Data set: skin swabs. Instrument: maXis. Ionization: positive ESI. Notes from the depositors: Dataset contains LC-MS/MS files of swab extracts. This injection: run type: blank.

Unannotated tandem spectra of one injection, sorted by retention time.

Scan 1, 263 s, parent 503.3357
Moderate, 5 to 25% | 103.075 133.084 149.097 152.051 163.109 176.133 203.150 225.123 278.074 306.223 313.188 344.263 357.189 359.194 371.140 375.207 392.123 405.109 412.258 428.298 439.314 443.264 445.014 467.339 470.269 498.237
Major, over 25% | 191.142 503.338

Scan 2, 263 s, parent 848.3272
Minor, up to 5% | 291.153 316.092 325.188 347.150 473.122 491.265 570.339 589.191 673.189 813.351
Moderate, 5 to 25% | 236.957 281.149 325.119 374.167 437.254 528.258 544.179 644.779 693.979 710.909 796.996 808.007 827.357 828.371 830.564 845.352 845.420
Major, over 25% | 848.332

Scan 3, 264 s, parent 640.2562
Minor, up to 5% | 177.112 191.119 257.226 281.105 282.102 293.160 313.057 319.107 325.133 353.277 385.204 400.156 430.111 473.151 512.255 598.268 625.254
Moderate, 5 to 25% | 193.051 237.074 341.065 429.124 605.225 623.241 624.240 637.413 638.419
Major, over 25% | 385.092 386.095

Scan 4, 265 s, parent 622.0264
Moderate, 5 to 25% | 290.004 569.155
Major, over 25% | 170.080 211.935 228.125 267.938 268.992 269.936 297.041 324.240 336.989 341.070 359.072 367.242 385.086 386.095 430.117 433.969 475.998 476.839 506.270 524.237 540.000 559.022 606.385 611.787 619.283 619.475

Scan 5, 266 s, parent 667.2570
Moderate, 5 to 25% | 209.112 228.136 282.111 289.167 306.205 311.074 311.186 325.124 327.191 341.101 360.068 380.218 385.143 386.086 393.980 394.254 424.237 437.252 473.138 484.127 496.959 556.718 647.323 664.460 665.392
Major, over 25% | 193.047 385.092 622.024

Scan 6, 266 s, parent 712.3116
Moderate, 5 to 25% | 112.038 219.037 228.096 291.201 350.215 360.075 361.219 371.180 375.159 386.098 386.132 418.192 429.082 430.135 433.178 456.299 470.071 517.186 597.356 623.830 693.278 694.236 710.367
Major, over 25% | 373.198 385.098 429.122 694.429 712.316

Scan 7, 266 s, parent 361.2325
Minor, up to 5% | 297.108
Moderate, 5 to 25% | 103.073 151.977 193.144 201.164 215.245 250.180 256.228 257.227 301.222 303.228 321.251 343.199
Major, over 25% | 160.061 238.217 254.211 286.232 340.174 345.158 359.216 361.237

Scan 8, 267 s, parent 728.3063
Minor, up to 5% | 199.077 221.136 289.161 325.123 369.155 376.220 385.047 540.645 561.192 716.383 726.348
Moderate, 5 to 25% | 133.087 193.052 237.074 238.079 341.068 386.094 387.090 429.114 430.123 473.146 712.301 713.302
Major, over 25% | 385.091 711.277 725.461 726.464 728.313

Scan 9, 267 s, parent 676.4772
Moderate, 5 to 25% | 129.093 147.102 167.107 191.123 201.111 213.036 234.116 257.139 277.092 277.227 302.034 307.192 332.166 335.230 338.014 354.255 385.050 453.297 458.843 460.319 559.322 561.411 642.359 673.160 674.423
Major, over 25% | 161.116 540.305 676.483

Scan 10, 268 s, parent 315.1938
Minor, up to 5% | 231.885 312.375
Moderate, 5 to 25% | 131.083 145.067 146.075 147.080 149.058 158.074 171.082 184.107 197.128 198.098 211.152 243.214 244.964 255.099 257.148 267.142 269.255 270.200 297.156 297.183 298.189 299.149 299.205
Major, over 25% | 187.073 269.200 315.191

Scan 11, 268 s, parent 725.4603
Minor, up to 5% | 193.047 230.958 237.071 307.118 320.061 322.061 370.970 375.122 375.219 376.213 379.117 404.335 552.246 591.143 664.413 670.152 712.286 721.518 722.514
Moderate, 5 to 25% | 89.057 341.062 373.194 429.112 473.137 711.292 722.460
Major, over 25% | 385.090 725.470

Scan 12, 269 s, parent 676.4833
Moderate, 5 to 25% | 107.085 147.049 147.101 161.122 243.186 291.176 309.160 328.201 331.014 359.215 366.073 395.192 428.050 429.112 443.014 505.017 518.222 542.276 606.048 615.198 629.283 630.382 639.291 645.392 659.429 660.413
Major, over 25% | 659.476 676.483

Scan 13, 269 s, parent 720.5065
Major, over 25% | 101.061 135.066 161.075 205.146 209.197 243.164 245.170 253.156 295.176 316.166 331.175 348.660 373.202 382.196 387.146 387.187 446.945 487.882 511.344 534.082 544.638 632.049 645.712 703.479 704.484 714.409 718.506 718.603

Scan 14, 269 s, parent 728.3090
Minor, up to 5% | 182.145 217.134 229.125 289.218 301.081 303.207 360.216 370.241 386.069 393.212 473.169 608.893 711.392 728.318
Moderate, 5 to 25% | 227.114 341.065 363.209 375.220 385.090 386.100 430.128 557.300 596.343 611.697 714.747 724.910
Major, over 25% | 725.460 726.468

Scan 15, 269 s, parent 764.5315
Moderate, 5 to 25% | 101.055 147.108 161.118 173.120 205.159 218.090 223.103 243.166 250.173 279.092 284.182 301.074 320.095 330.136 349.183 351.235 379.189 392.125 404.167 433.171 466.350 556.009 633.756 635.284 635.305 740.673 747.503
Major, over 25% | 764.538

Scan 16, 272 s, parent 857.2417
Minor, up to 5% | 159.100 271.160 303.081 304.193 319.090 341.074 343.118 370.241 386.097 426.129 429.124 429.172 431.088 431.273 517.175 548.109 580.109 580.320 581.152 670.274 814.197 855.504
Moderate, 5 to 25% | 302.080 342.104 385.089 580.166
Major, over 25% | 301.076 579.164

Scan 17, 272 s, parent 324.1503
Minor, up to 5% | 147.114 161.135 173.049 173.133 176.109 206.025 207.068 219.053 220.061 225.805 229.138 250.058 254.148 258.185 264.091 279.165 283.033 289.217 302.132 307.224 307.262 308.218
Moderate, 5 to 25% | 201.047 280.096 281.096
Major, over 25% | 279.094

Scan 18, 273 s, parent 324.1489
Minor, up to 5% | 179.116 181.119 200.030 259.201 296.818
Moderate, 5 to 25% | 201.048 202.051 205.100 227.072 238.822 243.213 255.172 261.219 280.097 287.212 290.209 291.202 305.206 307.228 308.235
Major, over 25% | 279.094

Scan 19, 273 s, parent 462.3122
Major, over 25% | 89.061 103.080 104.079 117.093 133.085 139.105 152.891 159.122 177.111 183.016 207.053 214.074 224.123 233.124 235.156 237.091 249.160 254.213 255.096 268.227 270.245 280.185 437.206 443.283 448.321 459.720 459.765 460.687

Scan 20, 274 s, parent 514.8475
Major, over 25% | 88.902 102.098 103.042 103.077 128.986 133.087 176.078 221.145 262.125 289.160 290.162 295.212 301.200 333.190 345.183 350.215 374.172 377.127 377.235 386.212 387.150 395.291 464.258 478.219 491.153 511.271 512.313 513.310

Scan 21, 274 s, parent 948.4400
Moderate, 5 to 25% | 313.134 369.093 384.102 415.145 430.118 482.323 487.805 502.218 547.061 684.205 708.255 861.569 877.457
Major, over 25% | 177.112 254.148 262.176 264.969 385.092 473.127 517.205 722.225 734.215 773.578 809.743 936.732 945.604 946.581 948.436

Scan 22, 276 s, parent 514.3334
Moderate, 5 to 25% | 103.038 221.137 417.243
Major, over 25% | 89.059 101.061 103.072 133.085 160.082 167.104 192.130 205.140 209.149 215.189 228.125 249.175 281.199 290.209 306.151 325.204 350.124 422.244 431.300 477.066 479.348 480.318 481.231 497.257 514.337

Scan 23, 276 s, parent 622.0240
Minor, up to 5% | 286.081 391.967 522.423 542.340 558.020 606.806
Moderate, 5 to 25% | 133.091 153.128 189.111 219.163 262.105 274.271 275.112 291.954 310.905 330.961 413.972 415.965 419.190 429.168 455.981 462.685 562.321 582.478 614.792 616.333 618.527
Major, over 25% | 622.027

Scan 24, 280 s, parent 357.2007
Moderate, 5 to 25% | 217.192 228.116 291.198 292.090 295.151 295.993 323.830 339.246 355.188
Major, over 25% | 189.050 237.106 296.254 299.105 313.086 331.305 341.207

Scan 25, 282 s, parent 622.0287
Minor, up to 5% | 333.959 359.220
Moderate, 5 to 25% | 133.088 162.097 174.881 245.944 260.986 286.086 311.948 330.205 335.223 373.975 415.967 428.688 456.049 468.278 471.121 509.183 529.851 539.994 540.984 614.909 619.380 619.415 619.804 620.374 620.402
Major, over 25% | 622.026

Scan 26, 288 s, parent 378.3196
Minor, up to 5% | 104.068 141.088 147.130 169.126 177.110 202.101 224.136 253.239 255.204 270.118 287.198 300.289 314.287 329.164 347.207 356.202 358.317 359.181 360.318 376.179 376.341
Moderate, 5 to 25% | 242.247 243.246 273.227 330.313 376.214 376.307
Major, over 25% | 378.321

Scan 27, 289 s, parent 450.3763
Minor, up to 5% | 105.072 113.096 131.072 133.083 168.176 210.185 235.144 240.270 264.148 323.204 325.180 330.142 361.160 368.720 380.188 382.282 387.250 407.203 408.181 425.187 448.217 448.299 448.372
Moderate, 5 to 25% | 103.038 255.209 345.314
Major, over 25% | 344.316 450.378

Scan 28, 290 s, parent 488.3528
Moderate, 5 to 25% | 148.073 163.086 177.109 187.160 193.142 198.105 244.121 253.145 278.190 288.132 302.191 304.167 313.255 319.157 320.270 360.315 367.237 429.278 441.388 470.222 470.351 486.344
Major, over 25% | 147.103 199.096 320.169 321.174 400.298 488.359

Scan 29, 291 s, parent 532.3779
Moderate, 5 to 25% | 151.096 237.145 244.127 259.176 272.150 288.138 337.098 341.203 353.171 356.275 357.209 357.290 363.188 399.304 443.311 445.351 450.710 469.241 488.374 498.336 513.145 520.789 528.392
Major, over 25% | 243.124 364.193 365.205 400.308 444.335

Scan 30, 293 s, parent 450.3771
Minor, up to 5% | 114.093 169.058 199.108 228.125 238.247 244.954 260.094 273.221 279.209 301.211 301.289 344.319 372.197 389.318 404.232 410.738 424.200 432.372 433.317 434.236
Moderate, 5 to 25% | 155.067 161.114 256.265 317.227 388.344 433.372
Major, over 25% | 300.285 450.381

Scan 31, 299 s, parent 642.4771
Minor, up to 5% | 103.076 220.161 226.255 238.090 238.254 251.162 255.171 264.178 299.209 308.209 319.188 400.765 404.226 406.219 406.760 418.359 421.373 439.149 439.746 512.503 528.987 576.295 598.227
Moderate, 5 to 25% | 374.327 419.363 462.377 640.458
Major, over 25% | 642.475

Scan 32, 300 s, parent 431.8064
Moderate, 5 to 25% | 134.090 212.234 268.271 276.216 287.146 349.280 400.801 420.332
Major, over 25% | 89.060 133.086 177.112 268.711 272.260 290.728 304.250 305.245 318.265 331.177 334.261 334.756 335.261 348.181 348.277 362.291 375.210 418.350 423.816 431.810

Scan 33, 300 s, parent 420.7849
Minor, up to 5% | 89.064 89.079 103.074 133.083 147.099 177.113 199.094 216.143 226.250 305.234 308.726 314.265 331.179 331.244 334.266 351.283 360.033 374.328 375.327 418.340
Moderate, 5 to 25% | 134.090 214.117 330.730 348.265 388.788 404.231 409.795
Major, over 25% | 420.786

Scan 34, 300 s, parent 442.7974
Minor, up to 5% | 89.063 147.101 163.102 212.235 216.133 224.235 226.253 290.730 305.246 312.732 315.176 343.104 348.275 358.262 358.703 379.284 400.802 431.808 432.361 433.808 440.282
Moderate, 5 to 25% | 133.087 304.244 308.734 418.359 432.305 432.808
Major, over 25% | 442.797

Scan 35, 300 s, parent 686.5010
Minor, up to 5% | 254.191 272.262 317.196 333.100 351.152 355.178 359.211 403.247 418.344 440.245 443.790 454.800 468.726 471.145 482.721 498.228 560.413 571.392 591.319 596.841 683.508 684.476
Moderate, 5 to 25% | 226.248 237.075 264.177 462.396 590.749
Major, over 25% | 686.497

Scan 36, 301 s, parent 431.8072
Moderate, 5 to 25% | 90.065 177.109 209.121 228.195 237.109 260.180 272.252 287.162 295.258 298.274 303.202 303.230 334.258 335.269 356.757 371.225 375.323 409.799 415.266 416.339 418.348 429.278
Major, over 25% | 89.060 103.074 133.087 228.122 348.274 431.811

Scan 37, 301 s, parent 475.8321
Moderate, 5 to 25% | 182.150 186.157 198.188 290.231 304.246 320.242 331.175 335.258 348.279 360.315 374.327 375.199 391.695 392.208 404.332 460.287 472.794 474.320
Major, over 25% | 89.058 90.063 133.086 177.112 221.154 290.720 334.746 362.291 459.293 475.839

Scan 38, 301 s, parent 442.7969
Moderate, 5 to 25% | 94.062 148.104 175.133 187.145 189.046 248.200 262.196 264.172 272.254 276.174 304.253 315.185 331.238 356.276 360.303 375.205 388.343 408.235 432.307 440.251 440.296 440.375 441.287
Major, over 25% | 89.061 133.082 226.253 273.271 442.797

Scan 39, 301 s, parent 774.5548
Minor, up to 5% | 262.145 282.838 337.221 412.237 427.249 527.285 618.840 772.408
Moderate, 5 to 25% | 115.074 219.163 347.157 352.234 378.242 437.193 438.215 440.269 466.811 505.394 506.399 508.327 550.441 611.405 652.405 689.187 753.451 754.510 756.542
Major, over 25% | 774.556

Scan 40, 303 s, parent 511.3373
Moderate, 5 to 25% | 167.081 193.051 195.028 205.179 206.126 223.131 231.001 300.213 303.136 334.099 344.118 344.683 375.334 393.253 421.258 445.349 462.315 471.297 491.309 494.806 509.284
Major, over 25% | 228.124 256.226 261.139 494.371 508.834 509.343 511.330

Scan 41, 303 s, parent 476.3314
Major, over 25% | 115.072 140.072 151.087 176.128 199.131 209.098 237.070 238.072 261.142 265.159 266.149 271.205 273.261 290.232 306.233 309.212 334.758 348.271 359.230 362.292 366.884 378.121 420.232 437.152 445.751 453.110 454.791 473.339

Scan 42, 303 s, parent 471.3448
Major, over 25% | 87.043 99.082 119.081 125.106 137.098 137.134 153.094 184.101 187.147 191.125 193.054 203.186 205.161 213.111 220.173 259.169 389.188 390.338 410.273 423.273 428.182 429.121 432.142 435.322 453.201 453.333 455.305 469.296

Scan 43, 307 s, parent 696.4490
Moderate, 5 to 25% | 89.060 124.078 157.085 193.051 242.980 246.179 257.190 288.252 315.177 357.232 358.203 358.243 360.225 377.212 380.268 383.198 400.210 444.078 480.749 487.288 495.588 693.504 694.452 694.474 694.527
Major, over 25% | 359.224 693.458 696.448

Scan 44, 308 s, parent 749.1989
Moderate, 5 to 25% | 101.055 228.126 287.144 352.212 401.258 409.274 435.240 455.072 508.273 547.331 686.388 690.438 728.861
Major, over 25% | 101.096 153.034 177.115 193.052 237.077 283.184 287.210 341.057 451.229 493.298 560.709 564.472 579.326 745.425 747.465

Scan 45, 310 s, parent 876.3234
Moderate, 5 to 25% | 293.206 315.229 410.241 457.207 543.344 546.116 610.405 753.215 801.540 859.285
Major, over 25% | 191.076 194.058 228.118 341.073 481.351 539.297 542.321 571.191 577.135 578.139 599.358 621.159 637.295 795.597 817.462 848.136 859.337 873.569

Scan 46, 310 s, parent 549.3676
Major, over 25% | 89.044 95.087 99.077 103.075 115.069 116.083 131.065 131.111 133.086 145.124 161.116 183.104 191.129 198.134 215.162 228.119 234.163 246.149 252.182 376.260 380.139 393.233 404.178 475.369 505.027 517.321 546.265 547.355

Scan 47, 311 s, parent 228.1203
Moderate, 5 to 25% | 145.931 145.951 173.093 206.017 219.099
Major, over 25% | 228.122

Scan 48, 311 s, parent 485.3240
Moderate, 5 to 25% | 85.064 87.079 122.065 131.089 133.083 143.104 167.112 172.117 175.111 175.142 185.122 189.170 191.131 198.140 205.143 226.249 228.116 230.125 247.171 289.216 311.205 343.241 418.203 439.322 469.300 483.263 483.313
Major, over 25% | 485.330

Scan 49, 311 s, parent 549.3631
Moderate, 5 to 25% | 87.076 101.059 133.085 145.087 187.151 191.136 193.054 272.209 340.213 347.215 357.204 360.148 363.218 379.190 384.226 385.082 409.281 449.288 458.306 467.221 508.997 527.496 536.421 538.346 547.297
Major, over 25% | 147.104 546.336 547.344

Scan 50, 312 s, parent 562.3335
Moderate, 5 to 25% | 87.043 101.101 103.079 116.081 133.082 177.111 193.051 226.107 229.129 273.117 283.172 289.217 330.977 339.195 358.208 364.142 375.193 428.188 431.265 437.208 485.273 525.206 528.356 560.367 560.416
Major, over 25% | 228.118 357.206 359.222

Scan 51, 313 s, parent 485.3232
Moderate, 5 to 25% | 137.086 192.129 263.163 329.217 395.182
Major, over 25% | 101.057 133.084 147.998 159.101 175.167 189.164 199.093 217.157 228.117 229.126 233.024 242.192 244.086 245.220 247.173 248.148 271.205 273.141 276.149 337.217 370.251 463.279 483.301
